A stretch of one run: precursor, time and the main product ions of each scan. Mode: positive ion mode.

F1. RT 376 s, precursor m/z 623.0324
strong (>30%): 477.9860 540.0035 623.0314
medium (5-30%): 289.9305 331.9445 351.9506 393.9644 413.9710 415.9660 455.9833 457.9794 475.9900 541.0053 558.0136
weak (<5%): 269.9243 287.9355 290.9150 291.9283 333.9392 353.9463 373.9560 395.9596 478.9846 559.0167

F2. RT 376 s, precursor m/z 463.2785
strong (>30%): 355.2165 463.2786
medium (5-30%): 356.2200
weak (<5%): 79.0224 107.0581 119.0623 121.0396 131.0606 133.0765 145.0760 147.0599 149.0753 159.0956 161.0755 161.1101 163.1269 165.0718 193.1030 223.0468 225.0277 241.1779 357.2218 373.2250 374.2352 399.3591 427.3518 460.3829 461.3522

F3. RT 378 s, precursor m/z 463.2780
strong (>30%): 355.2157 463.2782
medium (5-30%): 83.0518 95.0198 95.0560 109.0737 133.0799 135.0945 140.0506 147.0582 168.0447 173.1117 225.0265 243.1554 300.0534 356.2206 373.2275 397.3420 445.3179 461.3181 461.3558
weak (<5%): 221.1027

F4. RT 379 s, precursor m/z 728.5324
strong (>30%): 167.1234 184.0543 260.2243 272.2471 276.2201 294.2309 548.4659 549.4691
medium (5-30%): 91.0238 93.0395 145.0775 155.1202 231.1953 247.1924 254.2331 259.1921 261.2090 264.2191 277.2169 278.2340 336.2801 348.2790 364.3065 512.4446 514.4578 530.4567 531.4575 532.4664

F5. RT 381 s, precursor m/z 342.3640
strong (>30%): 342.3640
medium (5-30%): 284.2826 324.3519
weak (<5%): 71.0497 340.3832

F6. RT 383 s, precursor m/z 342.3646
strong (>30%): 342.3643
medium (5-30%): 284.2823 324.3522
weak (<5%): 83.0545 85.0692 130.0989 325.3618

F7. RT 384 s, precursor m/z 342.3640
strong (>30%): 324.3529 342.3635
weak (<5%): 310.3338 325.3567 340.3804

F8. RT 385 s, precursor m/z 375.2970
strong (>30%): 157.0792 209.1143 235.1327 249.1498 250.1559 251.1652 375.2974
medium (5-30%): 69.0357 159.0961 183.0961 193.0820 194.0936 195.0978 196.1031 197.1140 207.1003 208.1048 211.1323 219.0987 221.1162 223.1318 224.1359 234.1207 236.1375 247.1349 248.1432 252.1709 277.1791

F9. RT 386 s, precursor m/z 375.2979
strong (>30%): 209.1137 223.1316 235.1341 249.1500 250.1558 251.1650 375.2969
medium (5-30%): 81.0389 83.0553 157.0814 182.0911 183.0965 194.0902 195.0982 197.1115 207.0988 208.1107 210.1267 211.1312 221.1163 222.1248 233.1231 234.1240 236.1364 237.1443 252.1710 291.2025 345.2525

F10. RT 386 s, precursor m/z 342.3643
strong (>30%): 342.3636
medium (5-30%): 324.3522
weak (<5%): 128.1209 164.0215 325.3602 340.3859

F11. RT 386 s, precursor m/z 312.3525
strong (>30%): 312.3512
weak (<5%): 88.0511 97.0711 187.1271 256.2464 310.2997

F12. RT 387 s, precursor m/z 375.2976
strong (>30%): 157.0785 195.0970 209.1157 235.1317 249.1492 250.1570 251.1657 375.2961
medium (5-30%): 107.0592 143.0614 169.0818 179.0635 180.0735 182.0882 183.0976 193.0804 194.0929 197.1140 207.0983 208.1059 211.1313 219.1001 221.1155 222.1259 223.1314 234.1223 236.1380 247.1330

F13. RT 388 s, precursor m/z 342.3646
strong (>30%): 342.3644
medium (5-30%): 324.3545 325.3547
weak (<5%): 165.0256

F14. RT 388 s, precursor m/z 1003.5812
strong (>30%): 937.5883 970.5800 971.5884 1003.5811
medium (5-30%): 259.1551 260.1558 399.2048 443.2363 459.2357 489.2401 515.2626 516.2633 529.2774 530.2764 549.3156 663.3484 677.3685 678.3657 693.3680 694.3657 719.4105 733.4320 734.4407 750.4342 938.5898 939.5991 972.5863 973.5975

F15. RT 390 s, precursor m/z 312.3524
strong (>30%): 256.2484 312.3528
medium (5-30%): 71.0528 257.2540 268.2885 270.2696 310.3040
weak (<5%): 95.0542 128.0824 135.0945

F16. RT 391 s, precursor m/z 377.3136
strong (>30%): 157.0791 159.0951 377.3134
medium (5-30%): 69.0378 95.0563 109.0734 121.0749 123.0923 142.0548 149.1104 158.0835 171.0958 183.0959 185.1133 237.1475 251.1631 252.1715
weak (<5%): 91.0275 143.0594 144.0703 160.0996 173.1142 195.0930 197.1097 211.1320

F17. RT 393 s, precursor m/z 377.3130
strong (>30%): 157.0790 159.0951 377.3116
medium (5-30%): 95.0567 107.0581 121.0753 135.0933 142.0538 149.1097 155.0631 158.0836 171.0946 183.0978 197.1127 199.1311 237.1497 251.1632 252.1687 253.1799
weak (<5%): 81.0380 93.0417 109.0735 123.0900 129.0453 195.0963 196.1066 209.1146 223.1274

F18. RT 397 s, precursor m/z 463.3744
strong (>30%): 145.0783 147.0933 159.0956 381.3450 382.3489 399.3559 409.3398 427.3517
medium (5-30%): 81.0385 95.0556 105.0428 107.0578 109.0746 121.0735 123.0912 133.0770 135.0934 149.1093 161.1119 173.1133 197.0267 199.1310 201.1455 205.1064 213.1470 227.1626 241.1804 428.3543

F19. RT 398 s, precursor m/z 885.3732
strong (>30%): 119.0594 575.2654 689.2449 767.2925 807.3245 885.3710
medium (5-30%): 91.0239 377.0459 441.3682 455.0980 495.1291 515.2413 571.1643 576.2691 649.2123 650.2163 690.2484 729.2841 768.2985 769.2961 808.3265 809.3296
weak (<5%): 120.0634 437.1912 442.3708 611.1912 691.2527 730.2825

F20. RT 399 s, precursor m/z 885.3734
strong (>30%): 119.0595 575.2642 649.2123 689.2439 767.2917 807.3240 885.3718
medium (5-30%): 91.0256 357.1171 377.0434 437.1886 455.0991 495.1318 515.2427 571.1656 576.2683 650.2161 690.2460 729.2736 768.2935 769.2932 808.3302 809.3346
weak (<5%): 120.0628 611.1932 691.2462 730.2797 883.5957

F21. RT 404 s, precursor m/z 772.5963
strong (>30%): 275.2252 292.2524 300.2790 574.5191 592.5291
medium (5-30%): 93.0401 121.0765 131.0615 145.0780 155.1223 184.0536 245.2115 247.2274 257.2121 274.2399 276.2287 280.2519 282.2660 293.2444 301.2818 310.2621 364.3126 392.3505 556.5062 557.5155 575.5223 593.5317 769.5350

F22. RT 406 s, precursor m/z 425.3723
strong (>30%): 95.0569 107.0564 109.0743 121.0753 123.0903 133.0771 135.0930 137.1084 147.0934 149.1091 159.0967 161.1113 164.9635 175.1284 178.9816 180.9606 187.1293 189.1434 194.9779 196.9926 198.9725 203.1607 205.1759 212.9886 214.9689 217.1786 228.9845 265.0611

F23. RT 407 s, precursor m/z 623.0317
strong (>30%): 477.9865 540.0041 623.0319
medium (5-30%): 289.9308 331.9445 351.9530 393.9641 413.9724 415.9665 455.9826 457.9803 475.9901 541.0077 558.0160
weak (<5%): 269.9253 291.9261 353.9466

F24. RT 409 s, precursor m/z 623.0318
strong (>30%): 477.9850 540.0036 623.0311
medium (5-30%): 331.9448 351.9515 393.9637 413.9707 415.9671 455.9815 457.9802 475.9897 541.0048 558.0147
weak (<5%): 289.9303 329.9479 353.9478

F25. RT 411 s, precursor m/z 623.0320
strong (>30%): 477.9850 540.0036 623.0316
medium (5-30%): 289.9305 331.9432 351.9515 393.9634 413.9710 415.9659 455.9833 475.9897 541.0078 558.0160
weak (<5%): 457.9793

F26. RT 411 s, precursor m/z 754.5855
strong (>30%): 145.0774 159.0962 245.2102 257.2134 274.2408 275.2256 292.2517 556.5052 574.5180
medium (5-30%): 81.0397 95.0563 117.0436 119.0587 131.0608 133.0781 191.1587 193.1763 231.1941 246.2142 247.2289 258.2143 276.2258 300.2815 364.3105 557.5128 558.5229 736.5753 751.5093

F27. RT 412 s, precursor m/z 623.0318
strong (>30%): 477.9851 540.0043 623.0321
medium (5-30%): 289.9315 331.9442 351.9521 393.9639 413.9708 415.9669 455.9828 475.9909 541.0072 558.0149
weak (<5%): 290.9138 329.9494 353.9454 373.9566 457.9807

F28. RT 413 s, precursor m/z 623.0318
strong (>30%): 477.9861 540.0038 623.0319
medium (5-30%): 289.9312 331.9443 351.9499 393.9643 413.9703 415.9669 455.9834 457.9789 475.9898 541.0084 558.0157
weak (<5%): 125.9660 269.9231 287.9355 291.9269 353.9466 395.9602 478.9840

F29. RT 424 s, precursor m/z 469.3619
strong (>30%): 469.3612
medium (5-30%): 95.0561 109.0738 212.2206 240.2520 268.2880 466.4907 466.5323
weak (<5%): 81.0381 107.0576 111.0898 123.0913 133.0770 147.0938 181.0616 184.1835 189.1481 215.0876 269.2935 296.3271 467.3304 467.3811 467.5309

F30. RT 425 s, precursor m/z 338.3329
strong (>30%): 338.3318
medium (5-30%): 256.2539
weak (<5%): 69.0364 81.0413 95.0584 97.0724 114.0659 128.0817 135.0932 149.1084 303.2920 336.1830

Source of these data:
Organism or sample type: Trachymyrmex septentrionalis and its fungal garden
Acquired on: impact HD
Latitude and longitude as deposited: 34.93 N, 79.35 W
Material: fungus garden
Extract: dichloromethane:methanol 2:1
Data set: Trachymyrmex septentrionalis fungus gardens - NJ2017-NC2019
